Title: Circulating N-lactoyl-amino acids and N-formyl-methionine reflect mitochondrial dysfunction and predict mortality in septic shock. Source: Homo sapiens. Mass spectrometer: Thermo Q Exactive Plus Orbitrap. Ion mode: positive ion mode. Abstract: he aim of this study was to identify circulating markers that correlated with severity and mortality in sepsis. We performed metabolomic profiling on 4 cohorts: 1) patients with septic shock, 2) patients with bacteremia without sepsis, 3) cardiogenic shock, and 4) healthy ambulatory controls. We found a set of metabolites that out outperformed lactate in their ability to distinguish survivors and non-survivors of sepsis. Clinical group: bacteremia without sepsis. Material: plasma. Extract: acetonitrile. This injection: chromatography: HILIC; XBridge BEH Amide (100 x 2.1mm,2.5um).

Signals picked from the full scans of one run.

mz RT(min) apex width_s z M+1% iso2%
180.087 3.85 6.9e4 15 - - -
202.049 3.85 6.8e4 7 - - -
198.051 3.85 6.4e4 9 - - -
484.244 3.85 5.9e4 6 - - -
450.176 3.85 5.7e4 7 - - -
229.118 3.85 4.9e4 10 - - -
239.106 3.85 4.9e4 16 - - -
364.142 3.85 4.8e4 15 - - -
266.106 3.85 4.8e4 20 - - -
154.061 3.85 4.3e4 26 - - -
87.055 3.85 4.1e4 41 - - -
290.105 3.85 4.0e4 10 - - -
346.131 3.85 3.9e4 10 - - -
101.060 3.85 3.7e4 33 - - -
185.056 3.85 3.5e4 10 - - -
158.067 3.85 3.3e4 6 - - -
137.046 3.87 8.1e5 6 - - -
257.226 3.87 4.1e5 5 - - -
173.129 3.87 3.1e5 8 - - -
298.115 3.87 3.0e5 5 - - -
96.922 3.87 2.9e5 11 - - -
134.060 3.87 2.3e5 5 - - -
530.104 3.87 1.8e5 5 - - -
166.072 3.87 1.6e5 6 - - -
198.862 3.87 1.5e5 11 - - -
316.087 3.87 1.4e5 5 - - -
269.088 3.87 1.4e5 5 - - -
89.035 3.87 1.3e5 12 - - -
212.113 3.87 1.2e5 6 - - -
302.196 3.87 1.2e5 23 - - -
346.064 3.87 1.2e5 6 - - -
222.076 3.87 1.0e5 6 - - -
270.170 3.87 1.0e5 5 - - -
256.821 3.87 9.7e4 13 - - -
343.005 3.87 9.3e4 9 - - -
98.919 3.87 8.9e4 13 - - -
188.092 3.87 8.7e4 12 - - -
203.081 3.87 8.7e4 10 - - -
206.118 3.87 8.3e4 6 - - -
254.824 3.87 8.2e4 13 - - -
156.077 3.87 7.6e4 11 - - -
314.779 3.87 7.3e4 11 - - -
112.896 3.87 7.1e4 11 - - -
287.100 3.87 7.0e4 16 - - -
312.155 3.87 6.7e4 9 - - -
235.133 3.87 6.5e4 5 - - -
520.090 3.87 6.4e4 5 - - -
209.117 3.87 6.4e4 6 - - -
718.022 3.87 6.0e4 8 - - -
258.818 3.87 5.7e4 14 - - -
145.076 3.87 5.6e4 20 - - -
720.019 3.87 5.6e4 8 - - -
249.021 3.87 5.3e4 5 - - -
341.008 3.87 5.1e4 8 - - -
316.776 3.87 4.9e4 13 - - -
142.061 3.87 4.8e4 33 - - -
200.859 3.87 4.8e4 13 - - -
136.062 3.87 4.7e4 28 - - -
250.988 3.87 4.5e4 10 - - -
312.782 3.87 4.5e4 13 - - -
288.119 3.87 4.4e4 4 - - -
272.795 3.87 4.2e4 14 - - -
324.147 3.87 4.1e4 6 - - -
263.139 3.87 4.0e4 5 - - -
138.066 3.87 3.8e4 22 - - -
179.037 3.87 3.7e4 8 - - -
212.839 3.87 3.6e4 9 - - -
178.053 3.87 3.5e4 6 - - -
129.102 3.87 3.5e4 32 - - -
372.738 3.87 3.4e4 11 - - -
542.072 3.87 3.4e4 5 - - -
522.087 3.87 3.4e4 5 - - -
80.948 3.90 9.3e5 14 - - -
254.139 3.90 4.8e5 8 1 14 -
82.945 3.90 3.6e5 14 - - -
162.058 3.90 3.6e5 6 - - -
145.032 3.90 2.3e5 8 - - -
75.055 3.90 2.3e5 50 - - -
217.068 3.90 2.1e5 6 - - -
196.865 3.90 1.4e5 13 - - -
422.108 3.90 1.3e5 5 - - -
162.076 3.90 1.2e5 8 - - -
138.907 3.90 1.1e5 11 - - -
140.904 3.90 8.3e4 11 - - -
345.003 3.90 7.8e4 9 - - -
172.072 3.90 7.7e4 8 - - -
155.045 3.90 7.4e4 5 - - -
427.064 3.90 5.0e4 5 - - -
170.081 3.90 4.7e4 31 - - -
172.133 3.90 4.3e4 22 - - -
189.087 3.90 4.1e4 6 - - -
101.035 3.90 3.8e4 40 - - -
168.066 3.92 4.3e5 6 - - -
134.027 3.92 2.1e5 5 - - -
430.316 3.92 1.1e5 5 - - -
186.113 3.92 8.3e4 8 - - -
88.022 3.92 7.9e4 10 - - -
171.063 3.92 7.6e4 6 - - -
263.103 3.92 6.5e4 6 - - -
147.047 3.92 4.5e4 8 - - -
